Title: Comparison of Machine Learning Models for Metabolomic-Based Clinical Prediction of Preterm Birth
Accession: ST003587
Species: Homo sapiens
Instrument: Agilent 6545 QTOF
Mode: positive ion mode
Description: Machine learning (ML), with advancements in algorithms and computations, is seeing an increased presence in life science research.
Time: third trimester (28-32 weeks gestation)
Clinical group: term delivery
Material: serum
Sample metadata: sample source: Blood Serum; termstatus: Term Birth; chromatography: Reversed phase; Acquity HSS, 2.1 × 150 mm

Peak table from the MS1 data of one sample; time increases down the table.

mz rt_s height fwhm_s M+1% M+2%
389.232 428 2.3e3 6 37 -
711.449 428 1.8e3 9 34 -
367.219 428 1.6e3 8 - -
490.297 428 2.4e3 6 - -
263.125 428 2.0e3 4 - -
535.287 429 6.4e2 3 - -
255.156 429 6.3e2 6 - -
423.199 429 1.3e3 3 - -
142.042 429 8.9e2 3 - -
292.188 429 6.8e2 5 - -
367.720 429 6.1e2 7 - -
408.767 429 5.7e2 10 46 -
270.206 429 5.3e2 4 - -
163.075 429 2.6e3 4 15 -
411.245 429 2.3e3 10 39 -
145.065 429 8.8e2 4 - -
117.069 429 6.5e2 4 - -
433.259 430 2.3e3 8 40 -
799.500 430 7.5e2 8 - -
238.104 430 8.0e2 2 - -
430.780 430 5.8e2 10 - -
755.474 430 1.1e3 8 42 -
125.096 431 2.5e3 4 - -
328.097 431 2.3e3 4 - -
292.211 431 1.4e3 4 - -
158.154 431 1.2e3 4 - -
320.182 431 1.2e3 4 - -
203.094 431 7.2e2 5 - -
165.056 431 7.0e2 4 - -
381.118 431 7.0e2 5 - -
355.125 431 6.5e2 5 - -
166.075 431 5.7e2 9 - -
239.164 431 4.2e3 4 12 -
603.281 431 4.2e3 2 25 18
171.102 431 3.7e3 3 14 -
227.059 431 3.1e3 4 - -
615.308 431 2.7e3 3 25 -
602.275 431 2.2e3 3 - -
889.485 431 2.1e3 2 39 -
609.291 431 1.9e3 3 24 -
382.144 431 1.9e3 4 - -
221.154 431 1.3e3 4 - -
143.107 431 6.7e2 3 - -
153.091 431 6.1e2 4 - -
883.468 431 5.6e2 2 - -
625.262 431 5.3e2 3 - -
186.091 431 5.3e2 4 - -
359.137 431 3.2e3 4 17 -
263.161 431 3.0e3 5 14 -
301.198 431 2.8e3 11 14 -
169.594 431 8.4e2 5 - -
920.413 431 8.0e2 2 80 -
370.130 431 7.2e2 4 - -
185.570 432 2.5e3 4 20 -
107.085 432 7.7e2 5 - -
245.069 432 7.0e2 5 - -
376.127 432 6.6e2 5 - -
189.112 432 6.5e2 3 - -
373.219 432 3.2e3 6 - -
455.271 432 1.9e3 10 45 -
477.786 433 7.5e2 10 - -
353.193 433 9.2e2 5 29 -
321.165 433 7.8e2 9 - -
181.086 433 2.7e3 3 - -
277.119 433 8.5e2 3 - -
160.544 433 6.1e2 3 - -
521.812 433 5.3e2 9 - -
488.298 434 2.6e3 4 30 -
466.315 434 2.5e3 3 27 -
223.096 434 2.5e3 4 - -
477.286 434 1.7e3 10 - -
499.297 434 1.4e3 9 - -
285.166 434 1.2e3 6 - -
252.635 434 9.4e2 3 - -
430.293 434 6.8e2 3 - -
412.283 434 6.8e2 3 - -
374.220 434 5.6e2 5 - -
261.145 435 2.9e3 5 - -
339.177 435 5.6e2 6 - -
266.145 435 4.1e3 3 25 -
217.120 435 1.4e3 5 - -
531.282 435 9.1e2 3 - -
219.159 435 2.3e3 3 - -
263.124 435 1.9e3 5 14 -
241.141 435 1.9e3 5 - -
291.156 435 1.8e3 7 18 -
543.323 435 7.8e2 9 58 -
499.799 435 7.0e2 10 - -
565.337 435 6.1e2 8 72 -
109.101 435 6.0e2 5 - -
396.220 435 5.5e2 4 - -
303.111 436 4.0e3 4 10 -
131.001 436 2.1e3 4 15 -
188.000 436 1.6e3 4 - -
327.140 436 1.3e3 5 - -
347.208 436 1.0e3 2 26 -
150.072 436 8.6e2 4 - -
172.028 436 7.0e2 5 - -
375.221 436 6.3e2 2 - -
145.122 436 5.5e2 4 - -
127.112 436 1.4e3 4 - -
320.101 436 1.1e3 4 - -
313.096 436 7.5e2 5 - -
246.119 436 6.0e2 2 - -
170.083 436 1.4e3 4 - -
446.279 436 5.3e2 9 - -
309.166 437 1.9e3 6 18 -
397.182 437 5.7e2 3 - -
86.517 437 5.4e2 13 - -
418.235 437 6.2e2 8 49 -
445.276 438 2.5e3 6 - -
209.114 438 1.1e3 5 - -
265.177 438 3.8e3 9 17 -
267.156 439 1.0e3 11 - -
433.275 439 3.0e3 10 20 -
219.174 439 8.1e2 3 - -
247.130 439 9.3e2 6 - -
462.261 440 5.9e2 8 - -
351.177 441 2.1e3 4 19 -
477.301 441 1.8e3 10 28 -
167.143 441 1.6e3 4 - -
185.154 441 1.4e3 4 - -
255.157 441 1.1e3 4 - -
378.151 441 8.3e2 3 - -
132.567 441 8.0e2 5 - -
123.116 441 7.8e2 4 - -
159.554 441 9.9e2 3 - -
275.123 441 7.2e2 6 - -
239.127 441 2.0e3 4 - -
163.075 441 1.9e3 4 - -
279.193 441 7.9e2 14 - -
105.033 441 5.6e2 4 - -
221.159 442 5.5e2 4 - -
249.109 442 1.6e3 4 - -
390.251 442 1.3e3 7 19 -
267.078 442 7.9e2 4 - -
102.970 442 7.3e2 13 - -
323.080 442 6.9e2 3 - -
142.976 442 6.5e2 8 - -
259.129 442 6.4e2 7 - -
337.198 442 6.1e2 6 - -
243.055 442 3.0e3 3 12 11
84.959 442 2.2e3 13 - -
226.052 442 2.0e3 3 - -
355.143 442 1.8e3 3 25 -
125.986 442 1.5e3 8 - -
187.064 442 1.2e3 3 - -
215.059 442 1.0e3 3 - -
90.976 442 1.0e3 2 - -
355.210 442 9.5e2 3 - -
210.080 442 9.3e2 3 - -
169.053 442 7.9e2 3 - -
267.192 443 6.2e2 4 - -
89.008 443 5.8e2 13 - -
81.520 443 3.6e3 89 - -
199.180 443 6.9e2 3 - -
299.151 443 6.6e2 2 - -
158.154 443 2.0e3 3 - -
205.143 443 1.0e3 3 - -
296.255 443 9.2e2 3 - -
332.183 443 8.3e2 4 - -
311.182 444 1.1e3 9 - -
218.116 444 6.9e2 3 - -
565.353 444 6.4e2 11 - -
402.168 444 9.2e2 2 44 -
387.204 444 8.0e2 2 - -
309.128 445 2.5e3 6 15 -
563.245 445 2.3e3 5 25 -
237.109 445 9.9e2 5 - -
369.188 445 8.6e2 10 - -
367.172 445 7.0e2 8 - -
131.001 445 4.3e3 8 - -
307.099 445 8.5e2 4 - -
112.990 445 6.4e2 7 - -
475.256 445 9.2e2 4 - -
257.106 445 9.0e2 4 - -
357.191 445 6.0e2 3 - -
150.072 446 2.7e3 8 - -
230.144 446 1.8e3 4 34 -
109.101 446 1.2e3 6 - -
245.621 446 1.0e3 4 - -
397.183 446 9.0e2 4 - -
145.122 446 8.5e2 5 - -
247.620 446 7.7e2 4 - -
399.185 446 6.3e2 4 - -
320.101 446 4.5e3 4 12 -
127.112 446 3.7e3 6 - -
275.117 446 2.5e3 3 - -
355.194 446 2.2e3 3 41 -
339.219 446 2.2e3 3 43 -
349.204 446 2.0e3 3 28 -
319.083 446 1.8e3 4 - -
481.274 446 1.7e3 3 23 -
240.129 446 1.5e3 4 27 -
325.093 446 1.0e3 4 - -
388.088 446 9.5e2 5 - -
366.182 446 7.6e2 4 - -
373.664 446 7.1e2 4 34 -
511.233 446 3.3e3 3 20 31
459.292 446 2.4e3 4 26 -
461.268 446 2.3e3 3 - -
247.123 446 2.0e3 3 - -
365.124 446 1.9e3 3 17 22
57.069 446 1.6e3 6 - -
248.117 446 1.1e3 3 - -
107.966 446 1.0e3 4 - -
230.248 446 9.3e2 6 - -
356.195 446 8.9e2 3 36 -
512.203 446 7.7e2 4 - -
482.739 446 6.3e2 3 63 -
131.929 446 5.7e2 18 - -
371.098 447 2.1e3 4 16 -
374.166 447 9.2e2 3 - -
321.084 447 5.3e2 5 - -
170.083 447 2.7e3 8 20 -
263.123 447 1.8e3 8 - -
299.145 447 1.2e3 6 - -
276.157 447 7.7e2 4 - -
182.985 447 5.9e2 70 - -
313.097 447 8.6e2 7 - -
349.157 448 1.1e3 5 - -
318.075 448 1.3e3 8 - -
245.115 448 2.7e3 3 - -
293.172 448 2.4e3 8 - -
281.135 448 2.0e3 5 - -
289.140 448 1.7e3 3 - -
279.157 448 1.6e3 10 19 -
172.028 448 1.0e3 7 - -
343.208 449 1.5e3 6 - -
175.080 449 1.1e3 7 - -
369.224 449 9.8e2 3 - -
290.268 449 1.4e3 3 - -
431.260 449 8.4e2 8 - -
299.182 449 8.2e2 7 - -
371.203 449 6.0e2 6 - -
293.135 450 4.4e3 4 12 -
313.197 450 3.5e3 5 - -
249.146 450 2.2e3 7 16 -
387.234 450 1.1e3 8 25 -
282.113 450 7.2e2 3 - -
223.168 450 9.0e2 6 - -
259.130 450 7.7e2 5 - -
359.203 450 1.9e3 6 - -
315.177 450 1.7e3 4 - -
307.151 450 9.4e2 15 - -
247.130 451 2.4e3 6 14 -
311.145 451 1.1e3 7 - -
385.182 451 8.0e2 7 - -
271.151 451 7.1e2 4 - -
314.201 451 6.1e2 6 - -
217.119 451 1.3e3 4 - -
243.158 451 1.1e3 3 - -
261.145 451 1.1e3 14 23 -
295.187 451 2.2e3 4 12 -
211.131 451 2.0e3 4 - -
475.286 452 5.6e2 9 - -
205.119 452 7.8e2 9 - -
519.312 452 5.8e2 14 - -
403.229 452 1.4e3 8 27 -
337.161 453 1.2e3 4 - -
184.169 454 7.6e2 5 - -
367.210 454 6.3e2 5 - -
440.266 454 2.4e3 10 15 -
396.240 454 2.0e3 9 42 -
447.256 454 9.9e2 15 39 -
572.846 454 6.1e2 8 - -
506.305 454 1.8e3 9 50 -
295.151 454 1.8e3 5 - -
484.794 454 9.2e2 11 45 -
393.187 454 7.7e2 4 - -
769.490 454 7.2e2 10 42 -
459.801 454 5.9e2 8 - -
462.279 455 2.3e3 10 48 -
418.253 455 2.1e3 10 47 -
528.318 455 1.4e3 10 59 -
550.331 455 1.2e3 10 52 -
437.788 455 7.4e2 7 - -
594.357 455 7.0e2 9 - -
813.516 455 5.5e2 10 - -
616.370 455 5.3e2 10 - -
374.226 455 1.3e3 9 - -
503.827 455 5.4e2 9 - -
725.464 455 9.5e2 10 - -
158.154 456 2.8e3 3 - -
484.292 456 2.0e3 10 - -
219.135 456 1.1e3 14 - -
329.156 456 7.0e2 5 - -
261.107 456 1.9e3 3 - -
681.438 456 1.2e3 10 - -
440.768 456 1.1e3 9 - -
572.344 456 1.1e3 9 - -
199.132 456 1.0e3 4 - -
221.151 456 7.6e2 8 - -
217.143 456 7.4e2 3 - -
239.125 456 3.9e3 4 11 -
148.562 456 1.4e3 4 - -
637.412 456 9.9e2 10 - -
405.250 456 7.9e2 3 - -
89.008 456 7.6e2 44 - -
139.112 456 5.7e2 3 - -
255.090 456 5.3e2 4 - -
481.814 457 6.3e2 11 - -
275.124 457 6.0e2 7 - -
302.214 457 1.3e3 3 - -
593.385 457 7.3e2 13 - -
397.182 457 6.0e2 4 - -
301.140 457 1.5e3 4 - -
239.162 457 7.8e2 4 - -
68.993 458 1.4e3 48 - -
491.281 459 8.4e2 14 - -
225.128 460 1.4e3 6 - -
500.378 460 7.1e2 7 - -
221.115 460 2.0e3 4 - -
549.355 460 9.2e2 9 - -
249.109 460 7.9e2 4 - -
425.243 460 6.3e2 12 - -
122.096 460 5.6e2 14 - -
203.146 461 6.0e2 7 - -
548.340 461 2.2e3 5 - -
315.215 461 2.6e3 7 18 -
181.122 462 1.0e3 4 - -
101.949 462 6.5e2 52 - -
280.160 462 7.7e2 5 - -
203.104 462 1.7e3 3 - -
268.188 462 1.6e3 9 - -
206.117 462 1.3e3 4 - -
411.197 462 5.6e2 6 - -
519.293 463 1.6e3 3 26 -
288.645 463 1.0e3 3 42 -
303.267 463 5.6e2 4 - -
228.196 463 4.3e3 8 14 -
231.063 463 2.5e3 4 12 -
163.038 463 1.3e3 3 - -
541.273 463 1.0e3 4 33 -
343.294 463 8.9e2 3 - -
237.146 463 1.9e3 5 14 -
383.166 464 7.2e2 6 - -
297.130 464 6.8e2 5 - -
259.093 464 2.7e3 4 14 -
289.201 465 4.5e3 3 16 -
184.591 465 1.8e3 3 - -
213.128 465 1.4e3 5 - -
327.147 465 7.9e2 4 - -
164.077 465 6.6e2 4 - -
333.164 465 1.4e3 6 - -
162.127 465 5.9e2 4 - -
180.102 465 6.0e2 4 - -
191.146 465 5.7e2 5 - -
329.194 466 7.7e2 4 - -
223.167 466 7.0e2 4 - -
316.187 467 7.9e2 4 - -
363.213 468 5.7e2 6 - -
281.172 469 1.3e3 14 - -
81.520 469 3.5e3 128 - -
172.169 469 1.1e3 5 - -
405.187 470 1.9e3 4 19 -
208.065 470 7.6e2 3 - -
242.284 470 1.0e3 4 - -
255.192 470 6.9e2 4 - -
180.136 471 2.0e3 4 - -
253.177 471 4.2e3 4 13 -
391.208 471 1.2e3 4 23 -
139.581 471 8.2e2 4 - -
461.272 471 7.9e2 4 - -
351.214 471 7.6e2 5 - -
483.255 471 3.8e3 3 20 -
251.125 471 1.7e3 4 - -
623.391 471 1.0e3 12 32 -
247.167 471 7.6e2 4 - -
443.262 472 8.6e2 3 - -
411.198 472 3.5e3 3 19 -
250.114 472 7.7e2 4 - -
109.100 472 7.3e2 5 - -
257.174 472 6.3e2 4 - -
389.223 472 5.7e2 3 - -
230.248 472 3.0e3 5 - -
579.366 472 1.8e3 12 - -
557.339 473 1.4e3 10 - -
601.365 473 8.7e2 9 - -
667.419 473 5.5e2 12 - -
431.260 473 2.3e3 6 24 -
492.319 473 8.1e2 11 - -
337.162 473 8.0e2 5 - -
535.340 473 2.7e3 11 - -
404.269 473 1.0e3 11 - -
413.136 473 7.4e2 10 - -
228.268 474 8.6e2 7 - -
442.336 474 6.8e2 12 - -
491.315 474 3.9e3 10 - -
601.867 474 5.7e2 9 - -
503.318 474 2.2e3 7 - -
536.344 474 5.9e2 12 - -
295.151 475 1.3e3 5 - -
491.802 475 1.0e3 11 - -
535.828 475 8.9e2 11 - -
579.854 475 6.9e2 9 - -
486.362 475 5.6e2 12 - -
322.200 475 5.5e2 3 - -
513.815 475 9.0e2 10 - -
557.840 475 7.2e2 11 39 -
